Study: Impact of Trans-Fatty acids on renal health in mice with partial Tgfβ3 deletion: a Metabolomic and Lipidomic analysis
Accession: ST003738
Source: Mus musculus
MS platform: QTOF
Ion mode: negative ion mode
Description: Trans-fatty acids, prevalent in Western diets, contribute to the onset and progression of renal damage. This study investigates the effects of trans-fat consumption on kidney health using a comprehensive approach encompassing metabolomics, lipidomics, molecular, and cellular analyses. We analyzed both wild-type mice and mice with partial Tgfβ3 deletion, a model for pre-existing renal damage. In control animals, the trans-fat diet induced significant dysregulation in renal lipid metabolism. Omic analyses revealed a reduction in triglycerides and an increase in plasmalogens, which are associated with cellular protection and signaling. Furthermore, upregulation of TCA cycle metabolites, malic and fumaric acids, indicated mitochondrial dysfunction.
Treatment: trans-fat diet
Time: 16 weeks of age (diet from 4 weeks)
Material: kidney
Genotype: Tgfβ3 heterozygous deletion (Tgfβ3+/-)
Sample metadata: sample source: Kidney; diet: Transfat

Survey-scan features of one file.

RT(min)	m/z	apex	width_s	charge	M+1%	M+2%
17.55	860.537	9.2e2	22	-	-	-
17.55	121.029	9.0e2	10	-	-	-
17.55	734.559	8.7e2	9	-	-	-
17.56	732.576	3.6e3	13	1	46	-
17.56	960.604	2.7e3	18	1	68	30
17.56	1053.148	1.5e3	157	-	-	-
17.56	864.540	9.2e2	14	-	-	-
17.58	458.002	2.9e3	99	-	-	-
17.58	618.583	2.0e3	14	-	-	-
17.58	176.951	1.0e3	58	-	-	-
17.58	329.029	9.0e2	34	-	-	-
17.60	254.936	1.7e3	54	-	-	-
17.60	328.956	1.2e3	45	-	-	-
17.60	1000.582	1.1e3	80	-	-	-
17.60	1043.120	1.0e3	42	-	-	-
17.60	180.916	9.6e2	7	-	-	-
17.60	166.866	9.4e2	23	-	-	-
17.61	875.685	3.3e3	22	1	55	-
17.61	796.551	2.3e3	21	-	-	-
17.61	890.691	2.2e3	11	1	58	-
17.61	459.002	1.5e3	56	-	-	-
17.61	375.951	1.2e3	45	-	-	-
17.63	844.683	2.8e3	12	1	54	-
17.63	373.955	2.3e3	46	-	-	-
17.63	992.635	9.3e2	31	-	-	-
17.63	1054.147	9.0e2	57	-	-	-
17.63	820.587	8.8e2	27	-	-	-
17.65	829.095	1.0e3	118	-	-	-
17.65	737.514	9.8e2	22	-	-	-
17.65	829.506	9.4e2	9	1	82	-
17.66	730.571	2.8e3	23	1	39	-
17.66	299.936	1.4e3	73	-	-	-
17.66	848.430	1.3e3	8	1	62	-
17.66	797.550	1.2e3	25	-	-	-
17.66	878.512	1.2e3	101	-	-	-
17.66	158.893	1.1e3	7	-	-	-
17.66	858.458	1.1e3	9	-	-	-
17.73	860.615	1.6e3	40	-	-	-
17.73	199.900	1.5e3	68	-	-	-
17.73	719.456	1.5e3	16	-	-	-
17.75	786.449	2.2e3	20	1	46	55
17.75	652.588	1.4e3	14	1	50	-
17.75	97.932	1.1e3	30	-	-	-
17.75	737.592	9.4e2	25	-	-	-
17.75	729.506	9.2e2	18	-	-	-
17.76	1180.794	1.7e3	13	1	83	-
17.78	796.479	2.6e3	21	-	-	-
17.78	914.549	9.4e2	13	-	-	-
17.78	748.457	9.2e2	13	-	-	-
17.78	720.459	9.1e2	13	-	-	-
17.80	1030.933	2.4e3	263	-	-	-
17.80	142.993	1.0e3	25	-	-	-
17.81	772.539	2.3e3	23	-	-	-
17.81	846.560	1.9e3	23	1	60	-
17.81	708.598	1.4e3	11	-	-	-
17.83	426.968	2.2e3	31	-	-	-
17.83	758.592	2.1e3	21	1	51	-
17.83	744.458	1.3e3	11	-	-	-
17.85	680.575	3.2e3	23	-	-	-
17.85	689.536	2.3e3	14	1	47	-
17.85	753.505	2.0e3	21	1	48	-
17.85	352.856	1.5e3	67	-	-	-
17.85	797.483	1.4e3	22	-	-	-
17.85	848.509	1.2e3	13	-	-	-
17.85	1050.938	1.2e3	279	-	-	-
17.85	644.598	1.1e3	22	-	-	-
17.85	381.233	1.1e3	188	-	-	-
17.85	294.182	9.5e2	146	-	-	-
17.85	1024.935	9.2e2	40	-	-	-
17.86	790.542	2.8e3	44	-	-	-
17.86	707.594	2.6e3	22	-	-	-
17.86	679.507	2.3e3	12	1	49	51
17.86	74.991	8.9e2	18	-	-	-
17.88	814.400	3.9e3	20	1	51	-
17.88	777.510	1.5e3	14	-	-	-
17.88	1074.926	1.2e3	276	-	-	-
17.88	772.459	1.1e3	23	-	-	-
17.88	226.026	8.8e2	26	-	-	-
17.88	177.956	8.7e2	7	-	-	-
17.90	791.528	2.5e3	19	1	57	-
17.90	743.456	1.6e3	18	-	-	-
17.90	956.609	1.3e3	15	1	74	-
17.90	922.659	9.8e2	10	-	-	-
17.93	816.399	3.1e3	22	1	46	31
17.95	710.630	2.5e3	20	1	52	-
17.95	780.585	2.4e3	49	1	47	-
17.96	128.933	9.3e2	24	-	-	-
17.98	777.551	1.4e3	16	-	-	-
17.98	842.668	1.2e3	11	-	-	-
17.98	911.646	1.2e3	23	1	63	-
17.98	57.951	8.8e2	25	-	-	-
18.03	876.622	3.2e3	17	1	54	29
18.03	874.696	3.2e3	12	-	-	-
18.03	836.632	1.2e3	59	1	56	-
18.06	188.948	8.9e2	5	-	-	-
18.08	867.630	3.0e3	35	1	35	-
18.08	755.578	1.7e3	26	-	-	-
18.08	821.630	1.6e3	26	-	-	-
18.08	1071.704	1.1e3	18	-	-	-
18.08	864.683	8.8e2	23	-	-	-
18.10	1018.739	3.2e3	14	1	68	28
18.10	772.583	1.6e3	26	-	-	-
18.10	1036.621	1.4e3	31	-	-	-
18.10	1036.159	1.2e3	103	-	-	-
18.10	961.616	1.1e3	24	-	-	-
18.10	1044.570	9.7e2	20	-	-	-
18.10	886.551	9.0e2	18	-	-	-
18.11	1052.149	2.4e3	148	-	-	-
18.11	150.010	9.2e2	24	-	-	-
18.13	754.575	3.3e3	27	-	-	-
18.13	863.683	1.4e3	25	-	-	-
18.13	1103.606	9.8e2	31	-	-	-
18.15	1050.150	2.8e3	83	-	-	-
18.15	1035.619	2.5e3	23	-	-	-
18.15	264.965	2.4e3	258	-	-	-
18.15	1070.700	1.9e3	16	-	-	-
18.15	976.585	1.8e3	25	1	85	42
18.16	771.637	2.3e3	25	1	52	-
18.16	822.630	1.0e3	19	-	-	-
18.16	1029.603	9.0e2	23	1	82	-
18.18	903.114	9.5e2	96	1	86	-
18.20	834.665	3.6e3	24	1	19	-
18.20	962.609	1.6e3	27	-	-	-
18.20	968.100	1.1e3	105	-	-	-
18.20	1044.118	9.8e2	100	-	-	-
18.25	826.677	1.3e3	13	1	44	-
18.25	1022.181	9.8e2	102	-	-	-
18.26	1051.151	2.5e3	177	-	-	-
18.26	872.682	2.5e3	12	1	71	-
18.26	776.429	1.3e3	16	-	-	-
18.26	967.100	1.1e3	132	-	-	-
18.26	90.904	9.5e2	29	-	-	-
18.26	1028.124	9.1e2	134	-	-	-
18.28	180.900	9.5e2	18	-	-	-
18.28	1054.147	9.0e2	64	-	-	-
18.28	829.095	8.7e2	104	-	-	-
18.30	839.570	2.0e3	99	-	-	-
18.30	668.574	1.1e3	4	-	-	-
18.30	861.672	9.8e2	38	-	-	-
18.30	161.894	9.1e2	20	-	-	-
18.31	121.029	1.1e3	86	-	-	-
18.31	860.619	9.4e2	13	-	-	-
18.31	767.491	8.8e2	6	-	-	-
18.33	777.525	1.8e3	12	-	-	-
18.33	695.593	9.1e2	11	-	-	-
18.33	1118.136	8.8e2	9	-	-	-
18.35	1038.155	9.1e2	89	-	-	-
18.38	836.473	2.3e3	15	1	58	-
18.38	793.541	9.2e2	14	1	78	-
18.40	816.416	2.8e3	13	1	53	85
18.40	822.496	1.3e3	12	-	-	-
18.40	281.985	1.2e3	56	-	-	-
18.41	807.520	3.0e3	15	-	-	-
18.41	976.605	1.3e3	15	-	-	-
18.43	734.591	2.5e3	10	1	52	-
18.43	698.630	1.3e3	17	1	59	-
18.43	128.933	9.4e2	13	-	-	-
18.43	621.602	8.7e2	9	-	-	-
18.45	752.546	1.4e3	12	-	-	-
18.45	745.468	1.3e3	14	1	70	-
18.45	763.528	1.0e3	12	-	-	-
18.46	974.619	3.0e3	18	1	67	-
18.46	1037.160	1.0e3	95	-	-	-
18.46	736.571	1.0e3	7	-	-	-
18.48	748.539	3.0e3	16	1	60	89
18.48	620.599	2.1e3	11	-	-	-
18.51	728.640	8.9e2	19	-	-	-
18.55	110.983	1.0e3	10	-	-	-
18.55	850.445	9.7e2	9	-	-	-
18.58	818.628	2.0e3	55	-	-	-
18.58	1041.123	1.6e3	93	1	100	-
18.58	265.971	1.2e3	384	-	-	-
18.58	164.895	9.2e2	19	-	-	-
18.60	790.549	1.8e3	70	-	-	-
18.60	1026.128	1.0e3	119	-	-	-
18.60	1023.182	9.4e2	39	-	-	-
18.61	562.964	9.5e2	21	-	-	-
18.63	166.866	1.0e3	87	-	-	-
18.65	858.621	1.6e3	8	-	-	-
18.65	1112.171	1.1e3	152	-	-	-
18.65	819.631	1.1e3	56	-	-	-
18.65	1024.933	8.7e2	53	-	-	-
18.66	1040.124	1.8e3	111	-	-	-
18.68	250.145	8.7e2	27	-	-	-
18.70	810.683	1.0e3	8	-	-	-
18.71	713.593	1.4e3	16	-	-	-
18.71	848.650	1.3e3	71	-	-	-
18.73	924.673	1.7e3	13	-	-	-
18.73	757.518	1.3e3	16	-	-	-
18.75	792.417	2.2e3	16	-	-	-
18.75	217.861	9.9e2	47	-	-	-
18.76	802.445	2.8e3	14	1	52	-
18.76	1061.636	1.4e3	66	-	-	-
18.76	460.000	1.0e3	52	-	-	-
18.76	788.465	9.6e2	8	-	-	-
18.76	1129.623	8.7e2	50	-	-	-
18.78	994.652	1.9e3	71	-	-	-
18.78	812.473	1.7e3	14	-	-	-
18.80	793.418	1.2e3	13	-	-	-
18.80	835.679	8.9e2	20	-	-	-
18.81	794.415	1.7e3	13	1	43	-
18.81	1110.175	1.2e3	173	-	-	-
18.81	987.631	9.2e2	32	-	-	-
18.81	800.956	8.8e2	38	-	-	-
18.83	1002.599	1.3e3	73	-	-	-
18.83	804.445	1.2e3	12	-	-	-
18.83	295.991	9.1e2	78	-	-	-
18.85	861.649	1.2e3	10	-	-	-
18.86	993.649	3.5e3	65	-	-	-
18.86	1062.639	1.0e3	61	-	-	-
18.86	166.994	9.4e2	23	-	-	-
18.86	129.867	8.8e2	18	-	-	-
18.88	668.619	2.3e3	12	1	46	-
18.88	1052.691	1.4e3	20	-	-	-
18.90	860.636	1.9e3	32	-	-	-
18.90	1003.603	1.0e3	70	-	-	-
18.90	958.623	1.0e3	18	1	76	-
18.91	180.917	9.1e2	24	-	-	-
18.93	255.010	1.1e3	129	-	-	-
18.93	160.842	9.4e2	31	-	-	-
18.95	339.988	1.1e3	289	-	-	-
18.95	1043.120	1.1e3	126	-	-	-
18.95	893.648	1.0e3	15	-	-	-
18.96	797.653	1.3e3	68	1	63	-
18.96	995.654	8.8e2	46	-	-	-
18.96	175.962	8.6e2	26	-	-	-
18.98	1126.168	1.9e3	163	-	-	-
19.00	988.625	9.7e2	66	-	-	-
19.01	646.614	2.8e3	13	1	55	-
19.01	771.485	1.5e3	15	-	-	-
19.01	756.590	1.3e3	25	-	-	-
19.01	773.478	1.3e3	13	-	-	-
19.01	762.588	1.1e3	7	-	-	-
19.03	774.556	3.6e3	12	1	59	76
19.03	760.607	2.9e3	12	1	50	-
19.03	859.526	1.2e3	14	1	79	-
19.05	858.615	8.8e2	10	-	-	-
19.06	459.002	1.4e3	233	-	-	-
19.06	1127.167	1.3e3	162	-	-	-
19.08	97.932	1.3e3	19	-	-	-
19.08	120.938	9.6e2	60	-	-	-
19.10	1097.197	1.1e3	159	-	-	-
19.11	1116.140	1.7e3	151	-	-	-
19.13	164.895	9.2e2	28	-	-	-
19.15	779.543	2.2e3	11	1	47	-
19.15	913.662	2.2e3	48	-	-	-
19.15	670.591	9.9e2	12	-	-	-
19.16	697.610	1.1e3	13	-	-	-
19.16	981.648	1.1e3	48	-	-	-
19.18	877.700	2.7e3	44	-	-	-
19.18	191.949	1.3e3	11	-	-	-
19.18	765.622	1.3e3	21	1	60	-
19.20	1051.942	1.0e3	207	-	-	-
19.20	145.897	9.3e2	27	-	-	-
19.21	769.506	1.6e3	14	1	73	-
19.21	310.964	1.2e3	164	-	-	-
19.25	878.704	1.7e3	40	-	-	-
19.25	914.665	1.4e3	50	-	-	-
19.25	738.661	8.9e2	17	-	-	-
19.26	1111.176	1.2e3	164	-	-	-
19.26	744.047	9.5e2	159	-	-	-
19.28	920.649	1.5e3	14	-	-	-
19.30	1101.146	1.2e3	162	-	-	-
19.30	460.000	1.1e3	48	-	-	-
19.30	104.929	8.7e2	17	-	-	-
19.31	370.003	1.6e3	217	-	-	-
19.35	1125.170	1.9e3	162	-	-	-
19.35	225.005	9.0e2	11	-	-	-
19.36	1115.144	1.4e3	172	-	-	-
19.36	256.935	1.2e3	183	-	-	-
19.36	1096.197	1.1e3	147	-	-	-
19.38	329.029	1.2e3	215	-	-	-
19.38	122.931	9.5e2	42	-	-	-
19.40	355.029	2.5e3	171	-	-	-
19.40	1102.142	1.5e3	102	1	64	-
19.41	458.001	3.4e3	202	-	-	-
19.41	1114.144	1.6e3	129	-	-	-
19.41	266.151	1.2e3	109	-	-	-
19.43	1100.147	1.2e3	173	-	-	-
19.45	161.894	9.2e2	58	-	-	-
19.46	385.981	2.0e3	199	-	-	-
19.50	254.936	2.5e3	229	1	29	-
19.50	328.956	2.2e3	186	-	-	-
19.50	755.076	1.1e3	159	-	-	-
19.50	449.971	9.9e2	138	-	-	-
19.50	217.861	9.3e2	25	-	-	-
19.51	532.019	2.6e3	216	-	-	-
19.51	1117.139	1.4e3	139	-	-	-
19.51	117.931	1.1e3	30	-	-	-
19.51	522.965	8.9e2	25	-	-	-
19.55	384.983	3.4e3	226	-	-	-
19.55	681.057	1.1e3	209	1	67	-
19.55	301.932	1.0e3	106	-	-	-
19.55	1104.134	8.8e2	78	-	-	-
19.56	606.039	2.1e3	202	-	-	-
19.56	129.867	9.7e2	90	-	-	-
19.56	163.924	9.4e2	30	-	-	-
19.58	338.985	3.2e3	285	-	-	-
19.58	375.951	2.5e3	166	-	-	-
19.58	596.007	1.3e3	216	-	-	-
19.58	180.900	1.2e3	51	-	-	-
19.58	146.962	1.2e3	12	-	-	-
19.58	180.916	9.2e2	13	-	-	-
19.60	1124.169	2.1e3	171	-	-	-
19.61	170.988	1.0e3	14	-	-	-
19.61	299.027	9.1e2	28	-	-	-
19.63	759.537	9.6e2	7	-	-	-
19.65	804.461	2.8e3	10	1	48	40
19.65	794.431	2.2e3	13	1	55	69
19.65	533.020	1.2e3	250	-	-	-
19.65	1098.191	8.7e2	30	-	-	-
19.66	299.935	1.9e3	222	-	-	-
19.66	814.489	1.3e3	10	1	50	-
19.68	790.482	9.6e2	8	-	-	-
19.68	756.672	9.3e2	15	-	-	-
19.68	365.889	9.0e2	26	-	-	-
19.71	1118.138	1.0e3	145	-	-	-
19.71	706.635	1.0e3	8	-	-	-
19.78	871.692	9.8e2	23	-	-	-
19.81	776.571	2.7e3	12	-	-	-
19.81	648.630	2.6e3	11	1	43	-
19.81	773.497	1.5e3	8	-	-	-
19.81	780.577	1.4e3	15	1	54	-
19.81	764.597	9.5e2	11	-	-	-
19.81	787.532	8.8e2	28	-	-	-
19.83	762.621	2.1e3	10	1	53	-
19.83	861.541	1.1e3	10	-	-	-
19.83	791.556	8.7e2	10	-	-	-
19.85	778.567	2.6e3	14	1	50	-
19.85	310.963	1.2e3	102	-	-	-
19.85	670.029	1.1e3	187	-	-	-
19.85	775.493	1.0e3	8	-	-	-
19.85	1098.192	9.3e2	31	-	-	-
19.86	777.574	1.3e3	10	-	-	-
19.93	849.662	1.1e3	35	1	58	-
19.95	989.647	9.6e2	46	-	-	-
19.95	1128.165	8.7e2	152	-	-	-
19.96	862.699	1.9e3	49	-	-	-
19.96	1004.615	1.1e3	62	-	-	-
20.00	995.664	3.2e3	46	1	50	-
20.00	1063.651	1.4e3	53	-	-	-
20.00	799.670	1.1e3	42	-	-	-
20.01	990.641	9.8e2	48	-	-	-
20.03	1184.193	1.0e3	140	-	-	-
20.03	218.868	1.0e3	108	-	-	-
20.06	135.911	1.1e3	4	-	-	-
20.08	929.685	1.6e3	62	-	-	-
20.08	1174.165	1.3e3	159	1	95	107
20.08	1005.619	1.1e3	51	-	-	-
20.08	1064.655	9.8e2	31	-	-	-
20.08	295.991	8.8e2	72	-	-	-
20.10	165.979	8.9e2	16	-	-	-
20.10	745.044	8.8e2	16	-	-	-
20.11	94.920	8.6e2	26	-	-	-
20.15	176.951	1.5e3	45	-	-	-
20.20	697.654	1.1e3	8	-	-	-
20.20	196.920	8.9e2	45	-	-	-
20.21	607.039	1.1e3	196	-	-	-
20.25	165.939	9.3e2	21	-	-	-
20.26	180.974	3.6e3	11	-	-	-
20.26	918.670	2.6e3	19	-	-	-
20.28	521.991	1.3e3	177	-	-	-
20.30	235.943	3.5e3	270	-	-	-
20.30	1199.189	1.4e3	154	-	-	-
20.31	522.970	1.1e3	36	-	-	-
20.31	255.009	9.1e2	43	-	-	-
20.33	447.975	1.7e3	216	-	-	-
20.35	919.673	1.5e3	19	-	-	-
20.38	740.677	1.1e3	34	1	59	-
20.38	231.931	8.7e2	25	-	-	-
20.40	301.932	9.6e2	57	-	-	-
20.43	160.976	1.6e3	43	-	-	-
20.45	708.651	1.1e3	16	-	-	-
20.45	1191.159	1.0e3	155	-	-	-
20.46	116.986	9.9e2	12	-	-	-
20.46	508.876	8.9e2	30	-	-	-
20.48	70.999	9.3e2	31	-	-	-
20.50	1170.214	8.7e2	57	-	-	-
20.51	180.915	1.1e3	35	-	-	-
20.53	241.059	9.2e2	15	-	-	-
20.55	640.966	9.9e2	42	-	-	-
20.56	1185.194	9.4e2	127	-	-	-
20.56	1192.156	9.4e2	118	-	-	-
20.56	340.984	8.6e2	17	-	-	-
20.61	676.966	8.9e2	42	-	-	-
20.63	218.871	1.0e3	17	-	-	-
20.65	1189.163	1.2e3	173	-	-	-
20.65	136.863	9.0e2	7	-	-	-
20.66	180.914	1.2e3	25	-	-	-
20.68	178.951	9.0e2	58	-	-	-
20.71	1190.160	1.4e3	158	-	-	-
20.71	1051.942	9.1e2	85	-	-	-
20.75	180.899	1.4e3	21	-	-	-
20.75	1186.188	9.9e2	142	-	-	-
20.78	202.940	8.7e2	13	-	-	-
20.80	86.954	1.1e3	67	-	-	-
20.80	258.916	1.0e3	96	-	-	-
20.81	1188.165	1.3e3	156	-	-	-
20.83	233.946	9.4e2	7	-	-	-
20.86	105.014	1.1e3	12	-	-	-
